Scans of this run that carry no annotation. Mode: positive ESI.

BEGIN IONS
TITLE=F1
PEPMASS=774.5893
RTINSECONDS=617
184.072 10
210.074 6
224.073 6
245.232 6
280.290 7
299.056 9
303.023 6
352.097 6
355.073 19
359.035 7
413.236 6
431.338 6
479.368 7
480.365 19
489.815 7
491.355 6
494.383 10
495.287 9
498.382 37
499.383 32
512.360 7
515.378 7
516.380 13
581.285 6
594.465 9
601.514 8
606.567 6
607.419 9
610.458 8
661.407 7
756.571 14
757.580 11
758.597 16
771.633 8
772.565 8
774.592 100
END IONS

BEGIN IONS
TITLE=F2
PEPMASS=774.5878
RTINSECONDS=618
181.081 6
184.072 7
203.186 5
204.136 8
255.233 6
265.070 6
267.270 8
276.267 7
295.281 6
325.278 5
341.009 9
355.070 7
361.196 6
371.097 8
373.106 6
408.281 7
427.282 5
428.339 7
476.330 7
479.372 12
479.405 6
480.405 5
491.384 9
494.357 5
498.375 16
499.382 7
512.365 13
685.497 9
687.507 6
717.564 9
739.418 5
756.579 27
757.583 5
758.589 7
772.613 10
774.591 100
END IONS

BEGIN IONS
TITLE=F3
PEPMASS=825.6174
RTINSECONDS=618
176.990 10
182.083 11
203.108 9
260.162 16
265.175 9
270.146 20
288.161 19
304.158 21
305.182 8
306.173 31
307.176 10
314.133 13
316.154 14
321.191 9
325.207 11
329.214 8
332.148 21
333.153 14
333.265 9
334.163 88
335.168 26
341.214 8
345.280 9
350.173 12
352.173 100
353.175 25
368.206 9
394.191 9
467.247 9
475.186 9
477.322 12
486.372 11
785.516 8
821.529 20
823.613 23
825.612 26
END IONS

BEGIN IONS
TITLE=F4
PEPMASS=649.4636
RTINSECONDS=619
169.102 4
199.111 3
213.074 4
215.080 4
216.138 3
229.071 3
233.218 3
243.223 3
244.207 3
245.236 3
261.222 5
275.077 3
283.210 3
286.149 4
304.158 4
305.174 4
336.213 3
337.274 7
338.275 3
339.291 4
364.188 3
384.147 3
395.152 3
424.199 3
425.208 4
460.253 3
477.318 4
535.321 6
537.340 30
538.341 10
589.439 6
620.575 3
646.504 3
647.448 34
647.616 4
649.466 100
END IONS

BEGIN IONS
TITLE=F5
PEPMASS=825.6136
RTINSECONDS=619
219.103 6
242.155 9
251.074 6
259.203 14
260.165 15
261.143 8
263.238 6
265.061 7
268.135 6
288.160 11
305.142 5
306.167 17
314.144 15
316.154 24
323.218 6
324.156 7
332.141 7
333.127 6
334.163 100
335.171 47
336.101 6
346.211 6
350.153 10
352.175 88
353.180 31
394.196 7
438.352 6
464.301 6
498.331 8
543.360 11
581.286 6
649.496 7
763.561 7
772.032 6
823.603 31
825.603 26
END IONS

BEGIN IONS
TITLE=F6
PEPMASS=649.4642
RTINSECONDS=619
188.122 2
195.060 2
213.077 5
217.124 2
229.068 4
232.150 2
259.199 2
277.218 3
295.134 2
297.195 2
307.178 2
317.261 2
325.324 2
335.250 2
340.283 2
347.181 2
365.192 4
366.203 2
373.239 2
378.312 2
389.206 2
407.199 3
423.187 3
425.211 2
425.254 2
448.273 2
477.321 2
535.319 6
535.357 2
536.316 4
537.338 17
538.355 2
589.445 4
647.452 14
647.572 2
649.465 100
END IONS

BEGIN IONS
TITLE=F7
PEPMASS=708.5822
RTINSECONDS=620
183.123 9
197.134 6
200.137 12
219.059 6
225.038 7
236.150 22
250.155 7
265.223 6
268.120 7
351.272 6
377.323 30
378.320 15
394.400 8
446.349 23
472.368 10
474.386 15
477.532 8
480.357 11
498.371 13
509.236 7
522.998 9
537.366 6
577.520 14
589.519 7
591.512 8
591.560 10
595.477 8
597.473 6
597.508 8
598.491 15
599.505 22
705.436 7
705.516 11
706.602 6
706.734 8
708.579 100
END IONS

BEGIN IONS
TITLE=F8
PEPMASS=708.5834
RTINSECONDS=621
181.035 8
181.105 9
201.167 6
205.159 8
208.134 7
211.148 8
239.231 6
253.194 7
265.172 8
292.238 11
301.066 6
340.197 9
340.328 7
365.314 7
377.321 45
378.319 24
394.329 7
428.346 11
436.251 8
446.349 65
471.361 10
474.387 15
482.409 10
498.367 9
498.413 7
564.512 9
594.396 8
595.478 6
597.489 7
599.505 8
650.491 8
660.702 6
662.565 8
667.223 6
690.555 6
708.578 100
END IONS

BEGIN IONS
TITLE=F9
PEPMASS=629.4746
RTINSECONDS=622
177.056 6
207.032 9
213.074 42
214.161 9
221.186 7
225.039 10
229.088 8
259.111 7
265.194 14
285.007 7
287.012 8
295.123 6
300.056 7
303.298 7
307.265 8
314.283 11
318.231 9
323.217 6
342.992 8
344.025 9
347.212 6
355.072 10
355.224 7
357.068 14
443.461 7
461.424 7
467.395 5
486.483 7
501.479 9
517.358 8
544.829 6
595.499 6
611.388 6
626.404 13
627.576 12
629.469 100
END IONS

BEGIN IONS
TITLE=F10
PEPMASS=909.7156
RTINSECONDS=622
186.136 7
200.146 7
263.229 7
271.150 6
272.157 8
294.219 6
306.210 5
352.212 5
361.056 6
368.255 8
370.231 6
405.240 6
415.220 24
416.042 7
433.223 11
434.257 6
508.406 6
522.343 8
542.496 7
549.342 5
572.413 5
577.509 11
578.527 13
595.463 7
603.523 11
616.512 8
627.471 11
629.427 6
630.533 5
632.490 9
686.097 7
849.668 7
906.615 7
906.656 6
907.688 8
909.715 100
END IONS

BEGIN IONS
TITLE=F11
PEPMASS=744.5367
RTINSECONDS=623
181.106 1
213.081 1
240.237 2
251.088 3
253.108 4
263.156 2
267.082 1
272.128 1
275.094 2
290.145 2
291.136 1
305.174 3
306.127 2
308.147 14
309.151 6
310.148 2
324.141 2
424.266 2
484.365 8
485.364 2
498.379 4
572.389 4
573.388 3
575.490 1
599.506 7
600.509 10
601.509 5
603.541 3
631.566 1
632.421 8
682.501 1
684.515 19
685.512 7
686.535 3
742.525 8
744.537 100
END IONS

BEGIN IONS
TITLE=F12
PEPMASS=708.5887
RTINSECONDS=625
199.117 6
213.120 7
215.103 6
215.149 9
231.210 6
236.150 18
250.166 6
251.182 7
265.195 6
269.182 6
275.242 6
277.186 8
283.089 6
286.167 8
309.217 6
377.319 100
378.326 56
379.326 10
393.140 5
411.321 8
428.336 9
446.350 16
454.353 12
474.382 14
550.409 6
553.983 8
564.515 8
591.689 6
594.398 18
595.478 7
597.489 8
599.505 19
639.531 5
705.538 8
706.534 17
708.579 64
END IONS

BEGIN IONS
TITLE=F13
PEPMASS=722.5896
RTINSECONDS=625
177.167 6
218.102 6
218.151 7
236.149 11
245.131 11
250.143 12
251.148 6
257.097 7
260.123 6
261.118 6
292.227 7
294.131 6
308.144 20
309.169 11
337.141 6
354.221 7
388.279 7
436.369 7
442.345 7
456.329 6
460.352 25
460.394 6
474.384 7
475.373 9
484.360 7
486.380 9
498.375 9
499.372 7
602.532 6
605.564 7
623.502 6
651.643 6
656.542 6
720.570 9
720.737 6
722.590 100
END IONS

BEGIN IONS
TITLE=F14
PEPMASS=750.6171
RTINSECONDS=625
236.147 27
251.091 88
253.111 14
263.234 9
294.171 8
377.325 37
456.392 12
467.364 11
474.368 8
477.359 47
478.358 18
480.376 12
484.362 18
485.375 10
486.374 14
487.372 9
488.401 13
494.347 8
496.361 9
499.379 11
515.318 8
575.505 13
636.394 8
637.396 10
688.503 8
689.510 12
732.567 17
734.579 28
736.609 10
746.542 27
746.584 22
747.499 76
747.597 45
748.536 83
748.597 100
750.621 71
END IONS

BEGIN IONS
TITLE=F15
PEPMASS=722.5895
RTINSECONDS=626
174.182 5
202.143 9
217.139 7
236.157 18
244.134 10
251.085 5
262.142 23
276.996 5
289.128 7
290.141 14
308.149 24
337.272 7
366.301 6
450.201 6
452.333 6
456.354 12
460.364 27
461.362 18
470.348 9
475.388 6
480.360 10
484.382 7
485.355 8
488.376 5
495.282 11
551.331 18
575.512 6
578.523 10
598.493 6
599.491 8
603.544 7
623.495 7
691.439 6
719.725 6
720.576 19
722.591 100
END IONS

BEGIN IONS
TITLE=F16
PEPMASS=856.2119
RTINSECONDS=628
223.069 11
224.064 8
225.062 15
239.094 13
241.094 10
266.998 8
267.999 11
269.003 11
285.008 20
286.012 14
297.083 10
299.061 29
300.063 18
301.059 27
355.071 77
356.069 52
357.068 100
358.063 33
359.028 21
359.068 12
360.035 18
361.024 16
362.030 10
371.095 13
372.100 13
373.100 30
374.086 11
429.089 10
430.084 16
431.085 34
432.080 11
434.304 7
449.122 12
803.695 8
853.611 14
856.203 75
END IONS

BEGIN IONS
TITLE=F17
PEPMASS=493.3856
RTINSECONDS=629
232.113 5
251.050 6
269.134 17
270.130 8
289.153 6
309.096 10
345.142 3
364.394 5
366.170 10
367.326 5
381.262 100
382.269 30
383.261 16
425.174 8
452.468 9
490.470 4
491.441 10
493.387 76
END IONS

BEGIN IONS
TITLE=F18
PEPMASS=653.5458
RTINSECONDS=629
173.096 4
190.118 12
191.111 5
192.135 24
216.100 4
218.118 8
220.097 14
221.103 5
227.101 4
234.113 7
236.128 15
238.146 4
252.122 5
262.107 52
264.122 100
264.231 4
265.125 20
266.130 6
279.232 7
280.116 22
280.235 4
282.132 28
337.278 13
339.284 11
340.291 9
355.285 7
380.310 4
536.477 6
544.363 11
585.439 4
596.390 4
597.397 5
601.518 7
617.517 8
618.518 6
651.372 5
END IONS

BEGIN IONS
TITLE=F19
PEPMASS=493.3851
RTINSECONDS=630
167.989 5
175.149 5
195.065 5
201.023 5
233.226 5
239.060 6
269.136 17
294.214 6
353.976 5
367.802 5
381.212 4
381.260 100
381.305 6
382.074 3
382.262 15
382.323 5
420.031 3
434.253 5
490.312 5
491.443 7
493.383 40
END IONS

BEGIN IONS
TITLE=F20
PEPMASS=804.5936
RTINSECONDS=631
184.081 2
234.018 2
253.259 2
277.221 2
327.236 3
345.216 1
437.339 3
438.346 3
463.254 2
485.173 1
507.375 2
519.341 4
533.269 2
577.525 3
585.550 2
597.494 3
598.483 3
601.507 2
619.470 25
620.477 9
621.473 3
622.476 2
622.566 2
623.495 3
657.503 2
658.499 2
714.550 2
743.459 5
744.465 3
745.461 3
747.499 2
748.482 2
750.523 2
802.539 6
802.630 3
804.595 100
END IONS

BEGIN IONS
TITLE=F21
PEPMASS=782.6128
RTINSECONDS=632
184.074 100
185.076 8
259.244 3
276.269 35
277.267 7
291.275 4
294.278 7
308.295 27
309.300 5
404.349 9
405.353 4
538.537 9
539.536 4
554.529 6
566.530 23
567.531 11
568.554 4
584.544 16
585.545 10
586.544 6
597.480 3
602.534 3
762.625 7
763.625 7
764.611 3
764.642 3
780.544 5
END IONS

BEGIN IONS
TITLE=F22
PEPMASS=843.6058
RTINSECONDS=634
185.123 7
195.061 9
247.097 8
251.203 7
279.148 6
293.100 6
330.132 8
339.285 9
360.161 7
367.129 11
373.168 10
480.308 7
490.400 6
544.407 9
545.390 7
547.359 6
571.477 6
584.470 6
602.448 9
612.452 6
649.462 10
715.604 6
731.469 8
743.633 7
758.559 6
762.631 7
780.628 7
783.590 30
784.593 18
785.596 9
788.527 6
794.625 6
826.632 9
840.679 10
841.610 10
843.601 100
END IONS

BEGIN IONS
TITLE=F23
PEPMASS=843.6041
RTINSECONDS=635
229.093 7
234.158 10
242.840 7
306.163 8
325.280 8
325.315 9
339.285 6
395.167 6
473.366 8
493.381 6
503.088 5
506.283 8
527.376 6
533.328 8
533.404 6
546.368 6
569.601 6
587.462 10
649.485 7
731.485 6
757.640 7
761.600 7
762.607 8
766.565 5
780.581 5
782.658 6
783.589 38
784.494 9
784.595 36
789.858 9
800.525 8
814.652 6
838.277 5
841.149 7
841.641 17
843.607 100
END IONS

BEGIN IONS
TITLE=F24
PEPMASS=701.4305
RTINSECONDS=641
187.111 9
195.011 8
195.137 9
197.152 8
223.060 13
236.998 11
263.246 8
300.064 9
301.070 9
308.218 8
308.251 8
351.252 12
355.061 13
355.083 13
355.140 7
359.030 23
362.342 13
364.345 12
381.365 8
423.352 7
430.086 8
430.105 9
443.340 11
457.464 8
574.502 9
621.953 9
624.399 8
633.927 9
637.470 14
638.488 15
640.471 10
663.444 11
697.695 9
698.963 9
699.466 10
701.428 100
END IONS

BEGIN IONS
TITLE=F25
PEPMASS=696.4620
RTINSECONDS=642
194.101 21
221.079 16
240.238 16
263.230 15
318.220 15
338.278 14
340.300 17
362.337 20
363.347 31
365.285 14
391.245 16
433.228 16
511.262 57
567.327 43
568.332 21
575.508 100
576.507 37
577.516 18
578.510 20
580.530 13
595.468 14
597.484 71
598.481 47
599.486 13
601.500 22
623.389 47
624.397 22
632.484 15
637.476 65
637.711 18
638.477 22
662.624 13
670.964 16
679.446 38
693.467 13
694.621 14
END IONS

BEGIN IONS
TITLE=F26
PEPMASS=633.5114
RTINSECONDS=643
215.180 8
261.216 10
279.144 15
335.262 15
335.941 9
337.278 38
337.919 10
338.178 8
338.350 11
364.359 15
368.226 12
378.370 11
418.371 12
445.953 9
465.167 27
475.324 18
481.246 17
503.313 20
547.612 7
559.325 11
561.277 6
587.451 8
596.499 21
597.498 16
598.499 13
624.422 14
625.245 8
630.500 17
630.609 6
630.667 6
631.394 10
631.452 13
631.510 29
631.599 15
633.509 100
END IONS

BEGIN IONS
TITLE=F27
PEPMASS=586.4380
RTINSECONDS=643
189.170 3
306.128 4
362.189 11
418.248 25
419.256 8
474.313 100
474.454 3
475.315 22
476.317 9
530.371 25
531.377 13
532.373 5
586.431 5
END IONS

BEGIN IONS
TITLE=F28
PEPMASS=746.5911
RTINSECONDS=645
236.165 7
315.199 10
354.144 8
360.210 7
399.337 14
463.303 4
466.345 5
470.389 9
475.375 13
480.367 15
481.400 11
484.356 8
485.366 14
486.346 7
489.395 7
493.380 8
498.385 6
510.350 10
521.316 6
527.007 4
550.483 6
573.392 4
575.496 6
576.492 8
602.514 4
604.531 7
631.560 10
679.459 9
711.625 11
743.518 5
743.559 11
746.592 100
END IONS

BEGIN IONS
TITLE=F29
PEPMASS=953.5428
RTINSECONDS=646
290.889 12
406.189 13
415.172 24
471.244 7
473.116 8
559.257 9
563.222 100
564.217 20
564.285 4
565.237 27
569.309 6
570.322 7
590.349 4
619.286 33
620.282 11
622.288 7
675.353 41
675.665 6
676.370 22
711.266 14
712.265 5
712.308 8
725.560 5
729.307 5
731.427 81
732.421 26
733.045 5
733.439 5
735.081 10
757.013 9
768.367 7
823.416 7
935.165 5
END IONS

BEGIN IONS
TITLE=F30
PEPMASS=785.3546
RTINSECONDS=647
184.073 100
219.179 12
259.243 13
295.298 9
305.263 9
306.283 9
309.283 18
322.211 9
394.329 7
415.226 6
429.246 8
432.378 6
475.365 7
480.369 8
491.367 18
492.374 8
504.418 8
510.474 8
514.385 9
520.350 6
531.396 9
549.037 8
563.221 20
575.522 7
576.581 8
599.498 7
619.286 24
684.544 7
695.521 12
724.758 7
763.628 12
772.741 6
781.525 8
782.737 8
782.870 11
783.624 22
END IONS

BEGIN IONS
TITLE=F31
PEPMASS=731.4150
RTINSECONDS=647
205.122 53
206.129 34
236.152 28
275.171 26
297.147 25
315.154 32
323.273 31
340.175 32
363.264 38
391.254 29
424.142 27
427.282 36
428.299 39
456.365 59
470.380 36
472.229 33
472.356 34
474.376 87
475.381 40
480.370 47
493.291 28
497.377 49
498.387 55
505.332 27
521.394 32
527.299 41
562.510 27
563.226 62
569.320 70
575.507 26
599.495 35
613.553 32
651.505 28
659.531 25
727.686 32
731.421 100
END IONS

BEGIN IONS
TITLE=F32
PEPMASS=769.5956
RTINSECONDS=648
265.072 23
267.080 37
289.139 12
313.265 13
338.275 13
378.291 14
391.281 15
417.270 10
430.230 13
467.366 13
474.373 28
475.385 13
492.374 19
497.361 14
501.393 14
512.358 20
513.341 26
537.015 12
597.430 22
600.500 11
668.514 10
679.851 17
683.528 10
685.480 12
709.546 13
732.595 15
734.591 10
735.602 19
750.599 24
751.586 19
765.605 13
766.152 14
766.663 15
767.414 12
767.635 19
769.597 100
END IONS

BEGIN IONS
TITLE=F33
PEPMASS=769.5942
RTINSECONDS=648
194.195 10
195.005 7
257.099 6
265.070 7
266.068 9
284.092 7
285.096 10
335.152 6
339.283 8
340.295 10
349.285 7
445.291 7
456.361 12
471.334 8
474.366 10
474.401 12
490.360 7
494.357 7
497.364 9
511.017 6
513.361 8
542.411 9
556.395 10
576.508 8
599.514 7
653.507 6
694.548 9
734.580 15
735.591 18
736.609 13
750.593 16
751.596 7
766.603 12
767.622 17
768.051 9
769.594 100
END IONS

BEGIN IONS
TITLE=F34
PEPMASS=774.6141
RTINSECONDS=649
177.091 20
195.010 23
203.073 33
207.060 22
221.137 18
225.045 15
239.089 26
241.192 17
249.077 26
263.236 16
267.090 100
283.146 18
285.098 98
286.011 22
287.104 22
295.156 21
299.066 30
355.085 28
359.028 15
360.022 18
372.222 22
375.359 25
498.376 31
536.053 16
545.396 15
685.490 17
748.455 24
756.552 31
756.601 25
758.582 27
770.581 40
771.627 33
771.691 17
772.582 18
772.612 22
772.691 16
END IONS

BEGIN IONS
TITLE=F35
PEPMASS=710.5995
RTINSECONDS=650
213.078 11
236.146 19
255.176 10
269.185 9
317.239 11
336.328 10
377.321 44
378.332 32
380.276 9
381.296 10
390.234 10
393.319 16
394.307 10
431.287 16
433.302 17
446.347 53
447.356 31
454.352 22
470.364 14
472.353 12
474.397 9
475.381 17
498.375 9
499.373 16
530.388 12
570.401 11
597.486 12
599.502 15
601.543 12
611.369 9
667.031 10
707.475 9
707.592 9
708.159 14
708.576 100
710.597 89
END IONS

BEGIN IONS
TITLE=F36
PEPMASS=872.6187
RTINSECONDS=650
207.215 10
233.172 5
234.118 6
279.120 11
292.182 7
305.250 10
319.229 5
349.169 6
350.272 7
380.171 15
383.328 7
385.337 7
490.790 10
505.326 5
557.468 5
591.076 10
591.315 6
591.448 8
598.488 5
608.572 10
615.493 6
619.491 7
700.476 6
706.938 5
710.617 6
743.468 6
806.566 5
812.583 9
813.420 6
815.521 8
841.667 6
854.571 10
869.227 5
869.696 7
870.600 16
872.618 100
END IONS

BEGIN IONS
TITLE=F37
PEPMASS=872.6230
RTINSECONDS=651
215.162 4
233.178 8
275.976 4
291.192 5
301.132 6
307.123 10
323.110 7
351.264 5
361.030 6
363.167 9
383.135 4
428.245 6
437.258 5
451.299 5
500.316 5
502.313 6
533.259 5
553.997 4
581.406 4
602.317 7
700.461 6
711.013 7
747.483 6
761.516 7
769.624 4
773.430 5
803.531 6
804.526 5
812.602 9
829.990 5
846.691 5
853.618 6
869.479 5
870.606 10
870.672 5
872.623 100
END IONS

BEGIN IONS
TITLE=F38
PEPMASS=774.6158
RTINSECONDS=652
193.087 24
201.166 29
203.142 29
222.146 27
236.146 29
237.157 29
247.059 31
249.071 59
265.072 82
267.086 100
281.049 25
284.089 36
294.245 25
299.052 25
335.162 24
355.068 26
359.038 43
384.380 35
494.390 35
499.379 39
512.204 25
512.358 27
520.416 30
577.509 28
597.281 27
663.404 42
664.438 25
687.512 41
690.486 30
715.565 29
739.409 30
739.463 43
744.614 25
758.590 37
771.589 37
772.614 66
END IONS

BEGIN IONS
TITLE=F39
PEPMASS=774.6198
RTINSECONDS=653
195.004 15
223.064 10
223.101 12
228.023 10
264.243 10
267.083 40
268.091 20
283.080 10
289.234 8
299.054 13
341.156 15
355.089 9
360.041 8
363.215 9
389.331 10
471.363 8
479.363 12
493.356 11
493.391 14
494.389 11
498.375 18
499.374 11
511.363 28
518.328 11
521.398 12
568.429 11
569.365 8
686.536 11
687.510 15
691.483 16
770.590 10
771.618 10
772.559 12
772.602 16
772.717 12
774.619 100
END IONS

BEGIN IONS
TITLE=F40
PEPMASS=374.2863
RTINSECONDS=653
240.125 3
253.204 7
301.053 5
316.074 3
372.265 10
372.326 6
374.285 100
END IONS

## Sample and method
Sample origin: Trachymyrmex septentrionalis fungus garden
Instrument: maXis
Study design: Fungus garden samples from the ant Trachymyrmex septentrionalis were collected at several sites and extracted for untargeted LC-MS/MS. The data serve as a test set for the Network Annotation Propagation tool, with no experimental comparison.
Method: C18 reversed phase, ESI, maXis Q-TOF
Material: fungus garden
Extract: dichloromethane/methanol
Data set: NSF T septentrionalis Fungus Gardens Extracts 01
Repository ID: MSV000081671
